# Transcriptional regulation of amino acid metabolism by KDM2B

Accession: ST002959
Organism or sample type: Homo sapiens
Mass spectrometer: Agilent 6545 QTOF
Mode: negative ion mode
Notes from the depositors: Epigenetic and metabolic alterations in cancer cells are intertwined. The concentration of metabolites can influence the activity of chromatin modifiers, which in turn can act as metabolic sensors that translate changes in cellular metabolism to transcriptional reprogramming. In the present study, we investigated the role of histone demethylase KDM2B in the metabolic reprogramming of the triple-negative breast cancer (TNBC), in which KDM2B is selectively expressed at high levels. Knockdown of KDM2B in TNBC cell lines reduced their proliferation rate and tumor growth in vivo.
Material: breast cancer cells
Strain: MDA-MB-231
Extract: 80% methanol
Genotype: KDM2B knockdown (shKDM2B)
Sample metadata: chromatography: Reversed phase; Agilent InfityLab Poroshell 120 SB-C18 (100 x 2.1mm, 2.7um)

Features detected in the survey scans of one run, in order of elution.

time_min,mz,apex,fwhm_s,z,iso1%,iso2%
2.06,102.0545,8.1e4,6,-,-,-
2.06,304.0609,7.1e4,5,-,-,-
2.06,272.0176,5.5e4,6,-,-,-
2.06,326.0487,3.9e4,4,-,-,-
2.06,627.1399,3.8e4,6,-,-,-
2.06,276.0159,3.7e4,6,-,-,-
2.07,399.0992,1.3e5,6,1,17,-
2.07,182.9904,1.3e5,7,-,-,-
2.07,397.0917,1.1e5,4,1,13,-
2.07,267.9965,6.3e4,6,-,-,-
2.07,308.0156,6.1e4,5,-,-,-
2.07,224.0326,4.2e4,6,-,-,-
2.07,650.1025,3.7e4,6,-,-,-
2.08,340.0580,8.9e4,4,-,-,-
2.08,360.1415,4.1e4,4,-,-,-
2.08,231.0141,3.7e4,5,-,-,-
2.08,265.9870,3.5e4,6,-,-,-
2.10,293.0815,1.1e5,5,-,-,-
2.10,166.0135,3.8e4,15,-,-,-
2.11,432.1252,3.1e5,4,1,20,-
2.11,111.0185,1.7e5,6,-,-,-
2.11,341.0384,1.4e5,5,-,-,-
2.11,357.0549,1.3e5,5,-,-,-
2.11,359.0728,1.0e5,4,-,-,-
2.11,391.1127,8.5e4,4,1,20,-
2.11,311.0499,6.2e4,5,-,-,-
2.11,452.0990,5.8e4,4,-,-,-
2.11,372.1050,4.6e4,3,-,-,-
2.12,196.0605,3.3e5,4,1,11,-
2.12,226.0718,2.5e5,4,1,10,-
2.12,300.0256,1.4e5,5,-,-,-
2.12,218.0395,1.3e5,4,-,-,-
2.12,212.0556,1.3e5,4,-,-,-
2.12,327.0236,1.2e5,4,-,-,-
2.12,346.1259,1.1e5,4,-,-,-
2.12,278.0431,1.1e5,3,-,-,-
2.12,265.0497,1.0e5,4,-,-,-
2.12,441.0806,9.1e4,4,-,-,-
2.12,150.0548,8.9e4,5,-,-,-
2.12,451.1095,7.9e4,4,-,-,-
2.12,253.9989,7.2e4,5,-,-,-
2.12,586.1775,7.0e4,3,-,-,-
2.12,228.0872,5.8e4,4,-,-,-
2.12,230.0663,4.8e4,5,-,-,-
2.12,269.0588,4.7e4,4,-,-,-
2.12,739.9752,4.6e4,5,1,35,-
2.12,333.0934,4.5e4,4,-,-,-
2.12,310.0244,4.2e4,6,-,-,-
2.12,379.9913,3.7e4,3,-,-,-
2.13,435.1184,2.4e5,6,1,16,-
2.13,316.0406,1.2e5,7,1,11,-
2.13,264.0275,8.3e4,6,-,-,-
2.13,110.0234,7.5e4,5,-,-,-
2.13,131.0335,7.4e4,19,-,-,-
2.13,418.0407,5.7e4,5,-,-,-
2.13,545.0990,5.1e4,3,-,-,-
2.13,410.0315,3.9e4,5,-,-,-
2.16,247.0390,8.2e4,5,-,-,-
2.16,400.0030,5.5e4,5,-,-,-
2.16,440.0220,4.9e4,5,-,-,-
2.16,187.1079,4.5e4,4,-,-,-
2.16,284.0580,3.7e4,4,-,-,-
2.17,185.0059,2.7e5,5,-,-,-
2.17,99.0073,2.6e5,5,-,-,-
2.17,330.0354,2.2e5,4,1,11,45
2.17,257.0271,7.4e4,4,-,-,-
2.17,236.9778,5.4e4,5,-,-,-
2.17,214.9958,5.2e4,4,-,-,-
2.18,584.1400,5.4e4,9,1,25,-
2.19,378.0962,1.4e5,8,1,18,28
2.19,277.8606,1.2e5,4,-,-,-
2.19,279.8581,1.2e5,4,-,-,-
2.19,281.8547,3.7e4,4,-,-,-
2.20,258.1458,4.9e4,2,-,-,-
2.20,272.8724,4.0e4,6,-,-,-
2.21,245.1140,1.6e5,5,-,-,-
2.21,261.0276,9.0e4,7,-,-,-
2.21,288.1198,7.1e4,4,-,-,-
2.21,308.8490,5.5e4,4,-,-,-
2.21,310.8459,4.5e4,4,-,-,-
2.22,106.0212,4.8e4,77,-,-,-
2.23,167.0449,4.0e4,4,-,-,-
2.24,132.9450,1.4e5,55,-,-,-
2.24,164.9559,1.4e5,25,-,-,-
2.24,118.0495,1.1e5,43,-,-,-
2.24,173.0057,1.1e5,41,-,-,-
2.24,325.0649,6.3e4,5,-,-,-
2.25,190.9276,1.7e5,7,-,-,-
2.25,235.9259,9.8e4,11,-,-,-
2.25,193.8146,9.3e4,7,-,-,-
2.25,180.8986,6.7e4,8,-,-,-
2.25,213.8884,6.1e4,7,-,-,-
2.26,201.8014,1.8e5,7,1,3,10
2.26,205.8390,1.4e5,5,-,-,-
2.26,207.8359,1.3e5,5,-,-,-
2.26,178.0165,9.3e4,10,-,-,-
2.26,221.8509,6.6e4,4,-,-,-
2.26,223.8483,6.3e4,5,1,14,-
2.26,231.9311,5.9e4,53,-,-,-
2.26,206.0472,4.7e4,33,-,-,-
2.26,215.8677,4.2e4,3,-,-,-
2.26,231.1345,3.8e4,4,-,-,-
2.27,198.9355,7.4e4,11,-,-,-
2.27,209.8332,4.5e4,5,-,-,-
2.27,215.8857,3.8e4,4,-,-,-
2.27,225.8969,3.8e4,8,-,-,-
2.27,228.0636,3.6e4,37,-,-,-
2.28,139.0058,6.0e4,6,-,-,-
2.29,180.9720,6.6e4,8,-,-,-
2.30,378.0509,8.0e4,3,-,-,-
2.30,418.0706,5.6e4,5,1,10,-
2.30,400.0332,3.9e4,5,-,-,-
2.31,795.1795,7.9e4,5,1,34,16
2.31,410.0610,4.5e4,4,-,-,-
2.31,217.1186,4.3e4,3,-,-,-
2.32,386.0956,2.0e5,5,2,27,-
2.32,336.0873,1.7e5,7,1,12,-
2.32,229.0822,6.8e4,4,1,9,-
2.33,257.0780,2.5e5,5,-,-,-
2.33,513.0974,1.6e5,5,1,19,9
2.33,188.0088,1.0e5,4,-,-,-
2.33,112.0390,8.0e4,49,-,-,-
2.33,689.9960,5.7e4,6,1,32,-
2.33,248.0233,5.5e4,20,-,-,-
2.33,203.0337,4.6e4,5,-,-,-
2.33,161.9889,4.1e4,11,-,-,-
2.35,198.0736,2.0e5,6,1,8,-
2.35,190.9974,1.9e5,4,-,-,-
2.35,276.0171,1.4e5,6,1,12,9
2.35,258.1458,1.1e5,4,1,10,-
2.35,265.9885,7.4e4,6,-,-,-
2.35,98.9475,7.2e4,15,-,-,-
2.35,166.0266,6.2e4,3,-,-,-
2.35,218.0303,5.2e4,4,-,-,-
2.35,260.0455,5.0e4,5,-,-,-
2.35,123.0083,4.8e4,11,-,-,-
2.35,234.0783,4.5e4,4,-,-,-
2.35,120.0143,4.4e4,5,-,-,-
2.35,284.0251,4.2e4,6,-,-,-
2.35,361.1064,4.1e4,4,-,-,-
2.35,406.1042,4.1e4,4,-,-,-
2.35,170.8320,3.7e4,6,-,-,-
2.35,161.0252,1.5e5,7,-,-,-
2.35,162.9852,7.3e4,8,-,-,-
2.35,290.9292,7.0e4,6,-,-,-
2.35,292.9257,6.2e4,6,-,-,-
2.37,245.1141,2.5e5,4,1,11,-
2.37,231.0982,8.2e4,4,1,9,-
2.39,190.0170,3.0e5,6,-,-,-
2.40,309.1093,1.6e5,4,1,15,-
2.40,207.9305,4.4e4,6,-,-,-
2.41,235.0713,7.1e4,5,-,-,-
2.42,441.0740,1.4e5,4,-,-,-
2.42,451.1023,1.4e5,4,1,14,6
2.42,481.0919,6.6e4,4,1,17,-
2.42,443.0693,4.8e4,4,1,18,-
2.43,189.0204,1.5e5,67,-,-,-
2.43,399.1090,4.9e4,5,1,14,-
2.44,190.9277,1.7e5,4,-,-,-
2.44,180.8987,5.8e4,4,-,-,-
2.44,201.8014,1.1e5,6,-,-,-
2.44,205.8391,1.0e5,3,-,-,-
2.44,207.8360,9.0e4,2,-,-,-
2.44,221.8510,4.9e4,2,-,-,-
2.44,188.0242,3.9e4,4,-,-,-
2.44,213.8884,3.6e4,3,-,-,-
2.45,193.8145,6.4e4,5,-,-,-
2.46,236.0784,5.9e4,4,-,-,-
2.47,161.0446,1.4e5,3,-,-,-
2.47,262.1293,4.6e4,4,-,-,-
2.47,193.0154,5.1e4,41,-,-,-
2.48,158.0132,1.2e5,142,-,-,-
2.49,248.9599,3.6e4,8,-,-,-
2.50,174.0444,9.0e4,20,-,-,-
2.50,172.0606,7.1e4,5,-,-,-
2.50,292.0432,5.9e4,7,-,-,-
2.50,361.1064,5.8e4,5,-,-,-
2.50,203.0336,3.9e4,5,-,-,-
2.50,120.0143,3.9e4,6,-,-,-
2.51,231.1348,2.8e5,5,1,10,-
2.51,198.0737,2.3e5,6,-,-,-
2.51,190.9975,2.3e5,6,-,-,-
2.51,276.0171,1.8e5,7,1,9,-
2.51,190.0008,1.7e5,4,-,-,-
2.51,161.0252,1.6e5,4,-,-,-
2.51,162.0759,1.1e5,3,-,-,-
2.51,219.0269,6.9e4,4,-,-,-
2.51,260.0453,5.9e4,5,-,-,-
2.51,295.0422,5.1e4,7,-,-,-
2.51,160.0969,5.0e4,3,-,-,-
2.51,217.0344,4.6e4,5,-,-,-
2.51,689.9959,4.5e4,6,1,36,-
2.52,147.0096,1.4e5,23,-,-,-
2.52,200.0556,1.3e5,4,-,-,-
2.52,188.0449,8.1e4,5,-,-,-
2.52,180.9720,6.0e4,6,-,-,-
2.52,290.9292,5.9e4,7,1,9,86
2.52,406.1043,5.4e4,5,1,18,-
2.52,284.0251,5.3e4,8,-,-,-
2.52,170.8321,4.1e4,6,-,-,-
